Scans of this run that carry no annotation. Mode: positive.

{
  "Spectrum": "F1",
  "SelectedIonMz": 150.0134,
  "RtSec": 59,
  "data": {"119.0169": 12, "122.0154": 6, "127.0682": 10, "128.0186": 20, "131.9978": 5, "150.0129": 100}
}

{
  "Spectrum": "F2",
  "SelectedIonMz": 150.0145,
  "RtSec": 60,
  "data": {"107.0497": 6, "122.0169": 10, "126.9923": 9, "132.0026": 31, "134.9375": 17, "150.0134": 100}
}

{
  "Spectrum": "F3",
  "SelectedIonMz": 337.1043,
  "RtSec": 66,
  "data": {"97.0277": 8, "99.0435": 4, "182.9489": 5, "183.8248": 7, "188.9615": 5, "213.0496": 9, "234.9553": 6, "242.9022": 5, "243.9065": 7, "258.8906": 8, "273.1185": 6, "277.9694": 6, "279.8631": 7, "293.0790": 5, "296.9211": 6, "298.8614": 5, "299.0552": 6, "308.9049": 4, "315.9236": 6, "332.9397": 10, "335.0691": 9, "337.1055": 100}
}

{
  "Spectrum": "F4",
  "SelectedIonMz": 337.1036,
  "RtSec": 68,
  "data": {"85.0288": 3, "115.0280": 2, "121.1029": 4, "122.0925": 4, "152.9560": 3, "154.9454": 3, "228.9752": 3, "241.9066": 3, "247.0393": 3, "259.1034": 4, "265.9145": 2, "269.0060": 3, "276.0855": 2, "277.0301": 3, "279.0460": 3, "285.0894": 4, "292.0772": 6, "308.8957": 3, "310.8525": 3, "312.9243": 3, "317.9395": 4, "319.0269": 3, "319.0650": 5, "322.0526": 4, "323.0068": 8, "335.1087": 9, "335.2080": 2, "337.1070": 100}
}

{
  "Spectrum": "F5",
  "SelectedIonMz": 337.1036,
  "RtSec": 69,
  "data": {"89.0586": 5, "130.0867": 4, "134.9924": 3, "156.0790": 4, "168.9937": 4, "173.0368": 3, "175.0639": 5, "177.0598": 7, "180.0807": 3, "185.0446": 4, "221.8048": 5, "222.0385": 3, "237.0225": 5, "275.0554": 7, "276.9087": 7, "304.0338": 8, "307.1528": 3, "312.9300": 3, "314.9603": 5, "319.0391": 3, "330.0854": 4, "332.8619": 5, "337.1062": 100}
}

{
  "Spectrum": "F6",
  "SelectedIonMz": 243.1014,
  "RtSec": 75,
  "data": {"78.0325": 10, "86.0970": 11, "88.9544": 7, "105.0337": 30, "121.0652": 10, "146.9938": 10, "155.9738": 9, "160.0529": 8, "173.0603": 10, "177.0424": 7, "187.0197": 10, "189.0247": 9, "189.0555": 56, "190.0603": 8, "191.0561": 11, "192.9874": 7, "195.0120": 10, "199.0341": 7, "199.0580": 15, "201.0563": 9, "203.0710": 15, "204.0517": 9, "204.9773": 9, "207.0298": 10, "225.0927": 9, "230.0441": 8, "239.0079": 10, "243.1004": 100}
}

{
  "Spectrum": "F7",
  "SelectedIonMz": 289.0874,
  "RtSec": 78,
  "data": {"129.0898": 12, "143.9989": 9, "147.0399": 14, "153.0122": 9, "159.0419": 13, "164.9934": 12, "169.0030": 8, "179.0113": 12, "188.9722": 9, "195.0228": 9, "197.0285": 13, "199.9303": 9, "201.0939": 11, "206.9753": 9, "208.9573": 10, "210.1045": 9, "213.0712": 11, "225.0753": 13, "229.0460": 9, "229.0889": 18, "264.9382": 9, "264.9622": 10, "267.0034": 12, "267.0691": 10, "271.0851": 12, "275.0688": 10, "285.0190": 17, "289.0894": 100}
}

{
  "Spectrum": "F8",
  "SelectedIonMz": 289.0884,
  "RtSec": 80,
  "data": {"96.9860": 67, "112.9597": 56, "129.0527": 44, "129.1023": 67, "133.0291": 100, "137.0273": 50, "158.0417": 94, "162.0219": 75, "163.0726": 58, "166.9619": 47, "167.0841": 92, "174.0176": 47, "175.0848": 44, "182.0306": 50, "183.0165": 64, "187.1109": 75, "189.0591": 53, "190.9708": 83, "233.0710": 64, "250.9298": 47, "251.0702": 64, "257.0752": 67, "262.0495": 69, "263.1124": 86, "266.9898": 50, "269.0596": 67, "285.0121": 44, "287.0897": 75}
}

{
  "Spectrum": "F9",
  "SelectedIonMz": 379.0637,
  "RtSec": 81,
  "data": {"90.0535": 7, "120.0512": 9, "124.0768": 12, "130.0665": 6, "139.1122": 6, "141.1346": 6, "147.0421": 18, "153.9399": 7, "156.0282": 7, "156.0947": 6, "169.0117": 7, "169.0277": 12, "175.1139": 7, "185.0581": 6, "195.0723": 8, "195.1074": 9, "202.1068": 12, "218.0845": 7, "220.1181": 65, "229.0879": 7, "233.0237": 63, "235.0287": 6, "236.9728": 9, "291.2002": 7, "356.8743": 7, "362.2519": 16, "377.1288": 9, "379.0665": 100}
}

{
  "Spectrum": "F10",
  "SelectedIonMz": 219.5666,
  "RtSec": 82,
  "data": {"98.9737": 13, "105.0329": 100, "106.0411": 20, "114.9690": 10, "116.9871": 10, "128.9498": 9, "136.9705": 7, "146.0568": 10, "147.0434": 21, "147.1149": 8, "158.0559": 8, "164.1148": 8, "165.0006": 7, "168.9980": 7, "174.9945": 9, "176.9310": 10, "177.0064": 18, "178.9300": 9, "191.0550": 9, "193.1121": 10, "194.9441": 8, "195.0571": 8, "196.0328": 11, "196.9227": 9, "197.1726": 8, "200.0637": 9, "205.0768": 21, "211.0134": 12}
}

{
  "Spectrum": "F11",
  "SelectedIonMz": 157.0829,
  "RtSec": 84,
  "data": {"86.0578": 5, "106.9935": 32, "114.0565": 6, "116.9544": 7, "117.0175": 7, "125.0034": 22, "128.0145": 6, "128.9511": 9, "133.9777": 9, "138.0252": 5, "142.0653": 6, "142.9851": 18, "143.0277": 8, "145.9429": 5, "146.1642": 12, "148.0198": 7, "152.9992": 5, "157.0834": 100}
}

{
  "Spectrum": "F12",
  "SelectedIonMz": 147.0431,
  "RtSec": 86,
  "data": {"91.0496": 4, "106.0411": 4, "119.0485": 26, "130.0090": 7, "134.1294": 5, "134.9500": 4, "147.0418": 100}
}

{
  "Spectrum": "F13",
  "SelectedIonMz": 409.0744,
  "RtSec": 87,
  "data": {"105.0324": 9, "112.0488": 6, "126.0911": 6, "143.0832": 6, "149.0458": 6, "156.9822": 6, "159.0267": 6, "173.0425": 6, "174.0985": 6, "177.0544": 39, "180.0653": 6, "185.9577": 6, "187.0347": 7, "199.0351": 24, "223.0062": 7, "229.1028": 6, "230.0516": 6, "233.0230": 15, "235.0077": 7, "235.0315": 6, "248.0559": 7, "250.9942": 7, "254.9941": 10, "342.9285": 7, "349.0811": 6, "376.9202": 7, "386.9947": 7, "409.0768": 100}
}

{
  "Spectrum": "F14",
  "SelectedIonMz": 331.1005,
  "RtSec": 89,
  "data": {"85.0266": 6, "105.0330": 100, "106.0375": 9, "121.0309": 6, "123.0423": 5, "125.0214": 4, "147.0432": 6, "149.0602": 14, "152.0448": 5, "175.0379": 4, "177.1017": 5, "191.0621": 5, "224.9882": 5, "229.0327": 4, "233.0799": 4, "262.1119": 5, "279.0587": 5, "280.0458": 7, "285.0121": 8, "297.0667": 20, "304.9769": 5, "309.0859": 5, "311.0287": 4, "311.1100": 15, "331.0999": 69}
}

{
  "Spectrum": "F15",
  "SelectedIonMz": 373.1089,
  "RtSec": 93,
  "data": {"105.0432": 16, "119.0473": 12, "124.0398": 21, "147.0428": 93, "152.0742": 14, "167.0717": 15, "177.0568": 15, "190.0422": 15, "210.0835": 21, "213.0493": 16, "252.0578": 13, "269.1060": 12, "271.0447": 16, "278.0343": 12, "287.1060": 12, "288.1298": 14, "301.0458": 12, "327.1559": 48, "328.1514": 15, "329.1206": 56, "330.1253": 15, "354.8759": 13, "355.8914": 19, "356.8837": 25, "357.0509": 15, "371.0985": 18, "371.1656": 58, "373.1106": 100}
}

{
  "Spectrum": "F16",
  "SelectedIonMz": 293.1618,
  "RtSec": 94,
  "data": {"88.0774": 4, "91.0553": 3, "112.0878": 12, "113.0753": 5, "116.0712": 17, "117.0733": 4, "118.0790": 3, "136.0739": 5, "145.0255": 3, "158.0887": 7, "163.0368": 10, "177.0008": 3, "177.0596": 8, "181.0953": 3, "184.0907": 4, "195.0664": 4, "230.0599": 3, "233.0553": 3, "233.0930": 3, "233.1263": 6, "234.1143": 18, "243.0792": 4, "251.0719": 12, "269.0668": 3, "273.9317": 5, "275.0664": 5, "276.1317": 6, "293.1605": 100}
}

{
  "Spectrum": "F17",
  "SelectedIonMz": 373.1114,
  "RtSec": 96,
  "data": {"106.0564": 7, "119.0535": 11, "124.0404": 11, "127.0377": 100, "131.0499": 6, "137.0611": 9, "147.0433": 11, "159.0289": 9, "168.0732": 6, "176.9963": 7, "177.0540": 19, "178.0576": 13, "196.0533": 8, "197.0583": 8, "198.9733": 6, "211.0745": 7, "219.0395": 7, "285.1143": 11, "287.1086": 17, "296.0319": 7, "327.1550": 34, "328.1454": 7, "329.1180": 49, "330.1260": 9, "363.2447": 7, "371.1658": 24, "371.2369": 22, "373.1113": 86}
}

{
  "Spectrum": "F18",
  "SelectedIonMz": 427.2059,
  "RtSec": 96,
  "data": {"85.0290": 7, "105.0317": 9, "127.0375": 7, "131.0699": 18, "145.0266": 8, "146.0336": 8, "147.0406": 6, "163.0668": 6, "177.0524": 100, "178.0524": 6, "206.0848": 4, "212.0107": 5, "246.1151": 8, "255.0086": 5, "265.1464": 10, "266.1335": 5, "271.0734": 6, "272.1025": 5, "289.1012": 5, "307.1079": 13, "321.1087": 5, "343.1562": 10, "363.0075": 5, "391.1924": 9, "409.1915": 21, "425.0737": 7, "425.1329": 7, "427.2043": 56}
}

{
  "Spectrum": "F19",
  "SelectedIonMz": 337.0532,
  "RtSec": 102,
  "data": {"85.0296": 1, "105.0358": 1, "109.0291": 1, "121.0250": 1, "127.1127": 1, "146.9997": 1, "147.0426": 1, "161.0303": 1, "175.0219": 1, "178.9730": 1, "193.0609": 1, "198.7941": 1, "211.0921": 1, "215.0166": 2, "216.0156": 1, "221.0703": 1, "229.0893": 1, "248.9883": 1, "255.0464": 1, "264.9941": 1, "267.0125": 1, "277.1547": 1, "282.0315": 1, "305.1571": 1, "312.9211": 1, "317.1373": 1, "335.1431": 1, "337.0532": 100}
}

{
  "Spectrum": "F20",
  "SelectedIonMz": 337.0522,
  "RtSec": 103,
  "data": {"95.0162": 4, "101.0459": 3, "105.0413": 4, "127.0370": 3, "143.1110": 3, "153.1380": 5, "159.0652": 3, "161.1007": 3, "173.0107": 3, "180.0756": 3, "192.0146": 3, "196.0451": 3, "200.0025": 3, "202.0667": 4, "213.1162": 3, "217.0575": 3, "233.0874": 4, "267.1003": 3, "275.0578": 5, "285.0083": 3, "285.0687": 3, "291.0316": 3, "304.0581": 5, "308.8809": 3, "312.9218": 4, "324.8855": 4, "334.1433": 4, "337.0533": 100}
}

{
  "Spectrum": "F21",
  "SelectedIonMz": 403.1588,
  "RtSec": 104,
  "data": {"85.0274": 9, "86.0920": 5, "105.0298": 11, "127.0376": 4, "131.0894": 8, "141.0734": 4, "145.0284": 4, "163.0183": 4, "176.0677": 4, "177.0535": 41, "201.1188": 6, "222.0751": 4, "241.1498": 4, "245.1186": 5, "259.1100": 14, "260.9676": 4, "273.0451": 5, "291.0703": 5, "300.9805": 4, "306.1014": 4, "307.0065": 4, "308.9917": 5, "315.9917": 5, "316.0766": 4, "335.1114": 5, "390.9245": 6, "401.1689": 6, "403.1560": 100}
}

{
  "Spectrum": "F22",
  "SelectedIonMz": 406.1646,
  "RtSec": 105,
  "data": {"116.0147": 11, "129.0752": 6, "130.0530": 5, "130.0611": 5, "145.0282": 21, "149.0615": 10, "156.0990": 5, "157.0684": 8, "159.0834": 11, "162.0198": 39, "163.0643": 5, "177.0537": 100, "178.0568": 11, "199.0369": 7, "233.0262": 25, "259.1102": 36, "260.0886": 5, "260.1131": 6, "262.1142": 13, "279.1391": 23, "280.1436": 4, "315.0268": 4, "331.1330": 5, "333.1490": 8, "336.1354": 4, "406.1602": 33}
}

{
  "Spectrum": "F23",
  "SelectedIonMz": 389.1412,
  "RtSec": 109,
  "data": {"86.0984": 3, "123.0322": 3, "124.0727": 8, "143.1046": 2, "145.0289": 13, "149.0608": 4, "177.0525": 58, "178.0550": 5, "207.0645": 8, "211.1324": 2, "215.9617": 3, "225.0730": 3, "260.1009": 3, "285.0861": 4, "302.9989": 2, "303.1059": 54, "304.1034": 7, "328.9860": 3, "329.1243": 2, "354.0556": 2, "369.1243": 3, "372.1132": 3, "387.1624": 3, "387.2031": 5, "389.1431": 100}
}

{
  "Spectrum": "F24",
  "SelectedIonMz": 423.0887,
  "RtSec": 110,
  "data": {"99.0423": 2, "128.0690": 4, "131.0480": 4, "144.8194": 3, "145.0263": 26, "152.0795": 3, "177.0537": 37, "191.0303": 4, "199.0352": 7, "201.0350": 5, "227.0694": 3, "229.0341": 2, "232.0297": 3, "233.0661": 3, "246.9845": 4, "247.0422": 42, "249.0497": 3, "255.1096": 3, "263.0831": 3, "281.0993": 2, "283.1317": 3, "286.0533": 2, "335.0777": 2, "402.6682": 2, "404.2005": 2, "412.6598": 3, "420.2026": 2, "423.0908": 100}
}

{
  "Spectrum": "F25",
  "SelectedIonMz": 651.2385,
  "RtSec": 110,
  "data": {"101.0578": 5, "123.1182": 5, "145.0349": 7, "152.0707": 15, "169.0969": 40, "170.0780": 5, "177.0194": 8, "177.0535": 31, "179.0530": 4, "231.1016": 6, "325.1096": 7, "337.0989": 19, "344.1007": 5, "381.0546": 9, "409.0800": 5, "412.1985": 4, "423.0951": 13, "441.1878": 6, "444.1883": 4, "457.1013": 4, "562.0530": 5, "634.1992": 4, "635.2400": 5, "648.0839": 5, "648.2599": 5, "649.1620": 4, "649.2210": 6, "651.2370": 100}
}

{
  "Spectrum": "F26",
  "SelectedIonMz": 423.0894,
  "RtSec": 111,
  "data": {"117.0380": 3, "133.0507": 5, "145.0249": 20, "146.0326": 5, "147.0298": 3, "155.1068": 2, "163.0354": 4, "177.0547": 42, "178.0581": 5, "187.0189": 2, "197.1304": 3, "199.0372": 14, "201.0391": 4, "229.0330": 5, "234.9989": 2, "247.0419": 54, "248.0476": 5, "249.0620": 3, "257.1088": 3, "259.1074": 4, "278.0618": 3, "292.0324": 3, "318.3457": 3, "344.0309": 2, "365.8013": 3, "392.0990": 3, "403.1550": 3, "423.0911": 100}
}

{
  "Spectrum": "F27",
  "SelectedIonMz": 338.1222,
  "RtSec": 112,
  "data": {"176.0705": 100, "177.0700": 11}
}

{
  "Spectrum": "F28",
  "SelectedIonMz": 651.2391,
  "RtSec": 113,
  "data": {"152.0710": 31, "169.0949": 13, "170.0954": 6, "177.0508": 18, "194.0633": 6, "199.0252": 6, "203.0738": 7, "207.1181": 8, "221.0896": 6, "265.0523": 6, "273.1127": 7, "283.0400": 6, "303.0622": 6, "337.1147": 8, "362.1110": 7, "366.1145": 7, "382.1233": 9, "417.1335": 7, "426.0831": 6, "441.1975": 12, "441.8289": 6, "459.2073": 8, "510.1712": 6, "562.6462": 6, "609.2303": 6, "616.1272": 7, "648.2388": 9, "651.2383": 100}
}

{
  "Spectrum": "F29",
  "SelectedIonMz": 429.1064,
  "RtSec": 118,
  "data": {"188.9640": 4, "207.0524": 8, "215.0546": 7, "235.0996": 9, "241.0401": 4, "253.1080": 26, "271.1205": 53, "272.1272": 11, "297.1005": 40, "313.1298": 6, "315.1131": 100, "316.1140": 8, "333.1169": 9, "343.1051": 4, "357.1221": 10, "383.0931": 5, "429.1028": 6}
}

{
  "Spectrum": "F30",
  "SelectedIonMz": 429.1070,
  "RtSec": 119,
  "data": {"85.0291": 12, "105.0217": 13, "145.0454": 16, "189.0561": 15, "199.0533": 14, "207.0543": 12, "229.0810": 14, "235.1036": 12, "249.1160": 18, "253.1107": 54, "254.1121": 13, "259.0522": 12, "271.1205": 68, "279.0905": 24, "289.1297": 15, "297.1040": 23, "313.1007": 14, "315.1135": 100, "318.1049": 11, "333.1222": 17, "341.1922": 13, "343.1076": 22, "357.1137": 17, "371.0211": 12, "393.1390": 13, "398.0850": 11, "420.1945": 11, "427.1980": 11}
}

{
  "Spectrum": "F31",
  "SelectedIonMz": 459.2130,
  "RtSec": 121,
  "data": {"147.0550": 11, "152.0733": 20, "162.0899": 11, "169.0998": 37, "170.0794": 31, "177.0594": 13, "187.1081": 14, "197.0847": 12, "198.0979": 13, "207.0671": 14, "219.0186": 11, "229.0852": 22, "233.0281": 11, "272.1094": 13, "283.1057": 12, "290.1220": 11, "293.0829": 13, "307.1047": 12, "311.0458": 13, "315.0300": 11, "334.9928": 11, "346.0948": 12, "406.1299": 13, "424.8467": 13, "428.0980": 12, "457.1787": 19, "457.6780": 16, "459.2115": 100}
}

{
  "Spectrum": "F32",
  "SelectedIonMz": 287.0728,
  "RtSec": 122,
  "data": {"105.0689": 10, "145.0495": 10, "173.0062": 9, "173.9662": 6, "175.0374": 7, "177.0053": 8, "177.0639": 7, "181.0982": 10, "182.9373": 8, "183.0764": 6, "191.0255": 9, "201.0141": 8, "207.0629": 6, "209.9516": 8, "213.9843": 9, "216.9453": 8, "223.0692": 13, "226.0783": 8, "230.8957": 9, "236.9816": 8, "238.0635": 12, "248.0849": 8, "253.1620": 7, "264.8603": 8, "265.0989": 9, "271.0489": 6, "282.9623": 10, "287.0741": 100}
}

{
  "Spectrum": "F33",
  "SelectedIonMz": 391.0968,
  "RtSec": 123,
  "data": {"85.0292": 12, "96.1326": 5, "129.0511": 9, "142.9924": 5, "145.0504": 11, "165.0125": 5, "187.1496": 5, "195.0485": 4, "201.0052": 6, "206.9915": 5, "209.0760": 8, "213.0941": 4, "218.0702": 5, "219.0148": 11, "227.1589": 5, "246.0601": 7, "271.9204": 5, "273.0732": 8, "279.0365": 6, "298.0882": 5, "319.0844": 12, "323.0484": 5, "325.0588": 4, "347.0457": 16, "354.0782": 5, "365.0496": 12, "371.0239": 6, "391.0981": 100}
}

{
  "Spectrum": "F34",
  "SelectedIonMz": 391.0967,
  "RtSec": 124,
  "data": {"85.0277": 7, "129.0567": 5, "155.0726": 5, "158.9796": 6, "171.0313": 4, "173.1339": 4, "176.0360": 6, "195.0273": 5, "209.0716": 4, "211.0584": 5, "212.0568": 5, "219.1052": 5, "247.0403": 5, "255.0564": 9, "273.0722": 13, "302.1169": 7, "309.0553": 5, "310.0789": 8, "329.0352": 5, "332.0613": 6, "339.0751": 5, "349.0577": 7, "350.1475": 5, "351.0336": 5, "366.0799": 4, "370.2808": 5, "389.1017": 7, "391.0956": 100}
}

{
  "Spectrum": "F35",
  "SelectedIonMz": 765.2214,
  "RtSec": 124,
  "data": {"125.0609": 3, "175.0311": 3, "177.0546": 3, "207.0677": 5, "273.0725": 5, "325.1039": 3, "330.8123": 3, "332.1015": 3, "338.0530": 3, "351.0632": 4, "405.0191": 3, "430.0087": 3, "457.0887": 3, "461.1467": 3, "483.1075": 4, "487.1804": 3, "539.1941": 3, "560.1302": 3, "571.1771": 3, "583.2007": 5, "603.1667": 7, "632.2670": 3, "641.6108": 3, "657.1271": 3, "707.0557": 3, "717.0989": 3, "762.2097": 3, "765.2236": 100}
}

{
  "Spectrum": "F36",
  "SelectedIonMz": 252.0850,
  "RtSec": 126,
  "data": {"118.0630": 4, "120.0799": 54, "146.0560": 17, "159.1150": 6, "166.0821": 4, "188.0716": 21, "206.0809": 100, "207.0857": 23, "234.0710": 4, "234.9437": 7, "252.0884": 14}
}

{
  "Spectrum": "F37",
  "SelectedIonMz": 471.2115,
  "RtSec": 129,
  "data": {"110.0238": 14, "114.9517": 10, "145.0192": 13, "147.0427": 22, "152.0243": 10, "152.0648": 23, "152.9872": 11, "161.9251": 10, "169.0950": 45, "170.0665": 10, "170.1025": 31, "177.0501": 11, "181.0491": 47, "182.0566": 11, "183.0779": 12, "207.0582": 18, "223.1372": 17, "229.0945": 10, "231.0561": 11, "284.0836": 10, "339.1081": 13, "339.1285": 11, "350.0458": 14, "410.7256": 10, "442.0852": 10, "469.1699": 15, "469.2079": 11, "471.2116": 100}
}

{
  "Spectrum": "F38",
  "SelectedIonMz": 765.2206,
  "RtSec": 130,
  "data": {"85.0274": 6, "255.0951": 4, "271.0610": 4, "273.0716": 12, "329.1594": 4, "331.1010": 11, "365.0677": 6, "366.1149": 4, "419.1627": 6, "427.1487": 4, "436.1344": 4, "449.2093": 4, "457.1116": 5, "608.1897": 5, "609.6432": 4, "658.8389": 5, "663.1785": 4, "673.1857": 4, "697.8757": 5, "744.2653": 5, "751.0531": 4, "761.2841": 4, "761.6987": 4, "762.2056": 5, "762.7166": 4, "763.1487": 5, "763.2027": 30, "765.2231": 100}
}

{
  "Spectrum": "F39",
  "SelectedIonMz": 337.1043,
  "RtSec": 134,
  "data": {"98.9740": 6, "205.0404": 8, "205.0707": 7, "230.0322": 6, "231.0517": 7, "233.0895": 7, "235.0620": 8, "237.0101": 7, "258.9085": 9, "261.0772": 7, "271.1091": 6, "272.0561": 6, "274.9009": 7, "274.9620": 9, "276.0381": 5, "279.0340": 5, "280.0710": 6, "287.0630": 6, "292.7619": 8, "294.9214": 6, "300.0520": 6, "304.8980": 5, "305.0782": 7, "308.9121": 6, "314.0648": 6, "317.0705": 5, "318.0636": 9, "337.1037": 100}
}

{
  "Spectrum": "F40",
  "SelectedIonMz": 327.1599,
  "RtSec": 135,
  "data": {"110.9986": 11, "143.0848": 11, "149.0652": 11, "155.0592": 10, "159.0785": 8, "162.0370": 12, "166.0863": 11, "171.0709": 10, "175.0707": 14, "176.0243": 9, "176.9825": 9, "202.9860": 9, "207.1371": 12, "210.1594": 10, "224.0537": 9, "225.0809": 9, "237.0976": 15, "239.0686": 19, "241.1252": 12, "252.0608": 17, "259.0984": 16, "270.0770": 11, "271.1062": 12, "273.1039": 11, "285.1169": 26, "297.1068": 9, "319.0561": 22, "327.1635": 100}
}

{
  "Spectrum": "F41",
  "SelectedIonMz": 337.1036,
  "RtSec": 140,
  "data": {"81.0297": 5, "85.0292": 4, "109.0243": 4, "145.0159": 3, "158.9971": 7, "161.0125": 4, "196.0338": 4, "199.8078": 4, "202.9782": 4, "205.0237": 4, "212.0724": 5, "230.0215": 4, "242.0298": 4, "246.1123": 3, "253.0758": 3, "261.0613": 4, "266.0476": 12, "287.8953": 4, "299.1047": 4, "307.0549": 4, "308.0947": 4, "312.7925": 5, "312.9258": 6, "317.0579": 7, "318.0682": 4, "326.0590": 20, "335.0696": 7, "337.1034": 100}
}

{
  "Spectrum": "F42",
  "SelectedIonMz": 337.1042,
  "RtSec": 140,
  "data": {"91.0394": 8, "95.0519": 4, "147.0834": 4, "151.0428": 4, "177.0490": 10, "205.0570": 4, "207.9857": 4, "234.0613": 6, "251.0730": 6, "273.1230": 5, "277.0612": 4, "281.0912": 5, "290.0902": 5, "294.9157": 10, "297.0598": 5, "302.9526": 4, "305.1148": 5, "306.0675": 5, "313.9311": 5, "314.9218": 6, "317.8986": 6, "317.9359": 5, "326.0601": 15, "329.0700": 5, "330.1084": 4, "335.0975": 5, "335.1901": 5, "337.1039": 100}
}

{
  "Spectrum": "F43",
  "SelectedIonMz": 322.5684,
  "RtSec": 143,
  "data": {"97.0301": 20, "98.9749": 16, "128.9836": 14, "134.9980": 15, "142.9765": 14, "147.0430": 31, "158.9954": 16, "165.0536": 14, "165.1285": 17, "188.0263": 11, "209.0298": 19, "218.0327": 12, "254.0430": 31, "259.0418": 12, "266.0454": 11, "281.0751": 29, "284.0671": 11, "295.0620": 17, "296.0628": 12, "299.0901": 17, "302.0538": 31, "302.0900": 12, "310.3645": 16, "311.0599": 38, "313.0683": 28, "316.8306": 14, "320.0666": 100, "320.1086": 17}
}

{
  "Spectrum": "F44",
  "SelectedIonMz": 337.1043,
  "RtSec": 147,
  "data": {"87.0409": 7, "115.0383": 13, "120.0810": 10, "129.1051": 10, "133.0300": 7, "164.0294": 9, "167.0154": 9, "177.0525": 20, "189.0553": 9, "200.9894": 7, "202.0060": 7, "215.0211": 8, "216.1226": 11, "224.0327": 8, "236.0249": 7, "239.0588": 12, "245.0012": 8, "245.0374": 7, "245.1169": 7, "254.0580": 14, "272.0764": 7, "277.0947": 7, "277.9303": 9, "308.1773": 8, "312.0993": 8, "312.9339": 11, "318.0700": 8, "337.1028": 100}
}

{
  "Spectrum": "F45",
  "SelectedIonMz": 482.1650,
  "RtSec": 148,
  "data": {"84.0824": 3, "85.0298": 2, "100.0746": 21, "110.0606": 2, "128.0699": 24, "133.0247": 4, "144.0665": 5, "149.0609": 2, "161.0550": 2, "165.0583": 2, "173.0887": 2, "177.0546": 3, "178.0233": 4, "193.0504": 31, "194.0561": 6, "213.1566": 2, "227.1318": 2, "229.0335": 2, "231.0537": 2, "244.1113": 2, "251.0658": 5, "254.1064": 6, "272.1138": 6, "290.1197": 10, "443.0673": 2, "464.1617": 6, "465.1540": 5, "482.1660": 100}
}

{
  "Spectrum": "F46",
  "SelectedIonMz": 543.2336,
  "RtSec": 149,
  "data": {"89.0634": 2, "145.0305": 7, "160.0745": 6, "170.0597": 3, "175.0735": 4, "177.0551": 23, "187.0149": 4, "191.1472": 4, "193.0536": 2, "195.0714": 2, "202.0888": 3, "205.1306": 5, "207.0587": 4, "209.1226": 2, "236.0724": 3, "265.0685": 2, "289.0492": 4, "336.1269": 3, "369.1216": 3, "435.5270": 2, "451.4923": 3, "497.2387": 2, "498.5006": 6, "498.9820": 5, "507.4852": 3, "509.9985": 3, "541.2181": 5, "543.2346": 100}
}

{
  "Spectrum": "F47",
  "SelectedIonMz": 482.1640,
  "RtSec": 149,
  "data": {"100.0751": 17, "110.0580": 11, "129.0763": 11, "139.0358": 8, "143.0866": 7, "145.0520": 12, "149.0263": 17, "159.1116": 7, "169.1246": 7, "174.0827": 9, "177.0555": 11, "178.0258": 7, "193.0491": 24, "201.1819": 8, "231.1316": 8, "271.0941": 8, "272.1090": 8, "279.1020": 7, "283.1469": 8, "290.1242": 12, "294.2155": 8, "303.0109": 7, "307.1745": 11, "340.1121": 7, "355.0859": 7, "382.0690": 7, "461.0658": 10, "482.1666": 100}
}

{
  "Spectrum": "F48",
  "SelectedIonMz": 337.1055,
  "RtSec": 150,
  "data": {"155.0139": 9, "165.9874": 7, "170.9616": 8, "175.0397": 7, "177.0616": 16, "182.8328": 8, "199.0927": 8, "240.9711": 7, "244.0555": 11, "252.0167": 8, "258.9495": 8, "265.1162": 8, "269.0591": 8, "276.9119": 13, "277.0501": 8, "285.0287": 6, "286.0556": 13, "287.0505": 21, "296.0834": 8, "301.0685": 6, "316.0984": 7, "317.0601": 7, "318.0428": 8, "324.0297": 7, "324.9941": 6, "326.0689": 11, "331.9741": 7, "337.1044": 100}
}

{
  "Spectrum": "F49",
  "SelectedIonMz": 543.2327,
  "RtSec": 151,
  "data": {"121.0274": 13, "127.0315": 14, "146.1079": 13, "159.0737": 17, "177.0536": 27, "178.0533": 13, "187.0769": 13, "205.1348": 29, "207.0692": 16, "225.0011": 14, "243.0435": 17, "286.1356": 12, "287.0330": 14, "290.2679": 12, "337.1193": 13, "385.9978": 13, "432.1206": 12, "447.1396": 14, "460.0844": 12, "497.1764": 15, "498.4958": 42, "498.9985": 19, "499.2542": 16, "507.5040": 31, "510.5127": 20, "540.2244": 19, "541.2222": 30, "543.2335": 100}
}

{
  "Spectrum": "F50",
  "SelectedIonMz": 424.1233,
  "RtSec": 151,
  "data": {"90.9754": 12, "147.0082": 17, "150.1386": 12, "152.0157": 11, "159.0677": 22, "176.0686": 100, "178.0259": 15, "201.9865": 11, "214.0567": 13, "218.0776": 16, "221.0358": 25, "236.0888": 14, "242.1144": 12, "248.0174": 12, "249.0918": 11, "273.9943": 12, "287.0685": 12, "308.1091": 12, "312.1491": 11, "324.0722": 12, "331.2159": 11, "341.1348": 15, "343.0958": 12, "376.0856": 11, "382.1300": 15, "391.1234": 11, "401.1050": 12, "424.1276": 62}
}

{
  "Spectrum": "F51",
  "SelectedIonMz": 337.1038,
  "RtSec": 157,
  "data": {"109.0262": 6, "143.0880": 7, "144.9794": 6, "145.0363": 8, "147.0439": 8, "153.0175": 27, "179.0773": 7, "183.2344": 9, "193.1260": 7, "199.0052": 12, "203.0271": 7, "207.0616": 11, "219.0291": 16, "265.0585": 9, "267.8719": 7, "273.0373": 10, "273.0743": 17, "276.0599": 13, "305.0486": 7, "305.0999": 7, "306.0817": 9, "310.7156": 9, "313.0657": 7, "318.0984": 9, "318.6729": 7, "319.0926": 12, "328.0781": 20, "337.1057": 100}
}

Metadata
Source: Citrus sinensis
MS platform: maXis 4G
Preparation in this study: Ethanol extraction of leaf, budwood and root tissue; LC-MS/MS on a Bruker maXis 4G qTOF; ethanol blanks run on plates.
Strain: Ruby Red scion
Material: Leaf
Disease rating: 2.5
Extract: ethanol
Genotype: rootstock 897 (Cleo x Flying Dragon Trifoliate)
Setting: orchard grove
Study: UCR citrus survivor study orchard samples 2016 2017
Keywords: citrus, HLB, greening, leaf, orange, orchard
